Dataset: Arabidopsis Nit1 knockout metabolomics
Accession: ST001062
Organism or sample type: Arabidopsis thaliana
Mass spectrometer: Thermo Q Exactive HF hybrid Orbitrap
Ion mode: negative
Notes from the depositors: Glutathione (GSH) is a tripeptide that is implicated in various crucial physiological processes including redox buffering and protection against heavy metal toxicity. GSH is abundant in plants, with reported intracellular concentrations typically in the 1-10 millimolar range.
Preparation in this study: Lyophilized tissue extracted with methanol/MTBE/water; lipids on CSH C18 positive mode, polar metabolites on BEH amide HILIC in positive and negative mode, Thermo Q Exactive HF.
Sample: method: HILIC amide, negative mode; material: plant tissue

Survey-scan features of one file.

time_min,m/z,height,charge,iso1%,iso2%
2.87,362.0732,1.1e6,-,-,-
2.88,385.1143,3.1e6,1,25,-
2.88,448.0731,1.2e6,-,-,-
2.88,448.1461,1.1e6,-,-,-
2.88,112.0297,1.1e6,-,-,-
2.88,324.0574,8.5e5,-,-,-
2.89,61.4202,3.4e5,-,-,-
2.91,345.0464,6.9e5,-,-,-
2.92,110.9745,3.0e5,-,-,-
2.93,240.9019,1.5e6,-,-,-
2.93,241.9107,3.2e6,-,-,-
2.93,269.9065,2.3e6,-,-,-
2.93,112.0272,1.9e6,-,-,-
2.93,248.8936,7.8e5,-,-,-
2.93,217.0350,3.4e5,-,-,-
2.93,149.9122,3.3e5,-,-,-
2.97,241.8916,3.1e5,-,-,-
2.98,162.9390,4.3e6,-,-,-
2.98,240.9020,1.7e6,-,-,-
2.98,213.9162,1.3e6,-,-,-
2.98,582.1838,7.0e5,-,-,-
2.98,182.0451,6.0e5,-,-,-
2.99,240.0360,6.8e5,-,-,-
2.99,642.2048,5.6e5,-,-,-
3.01,200.0196,6.5e5,-,-,-
3.02,362.0733,1.5e6,-,-,-
3.03,269.9065,1.5e6,-,-,-
3.03,112.0456,6.7e5,-,-,-
3.04,159.8859,3.1e5,-,-,-
3.05,62.5873,2.2e6,-,-,-
3.06,212.0746,1.1e6,-,-,-
3.07,116.9274,6.0e5,-,-,-
3.07,61.4203,3.5e5,-,-,-
3.08,61.3953,2.1e6,-,-,-
3.08,237.1400,2.2e6,-,-,-
3.10,560.2749,2.4e6,-,-,-
3.10,269.9066,2.1e6,-,-,-
3.10,159.0291,2.9e5,-,-,-
3.11,229.0807,7.2e5,-,-,-
3.11,239.9035,1.2e6,-,-,-
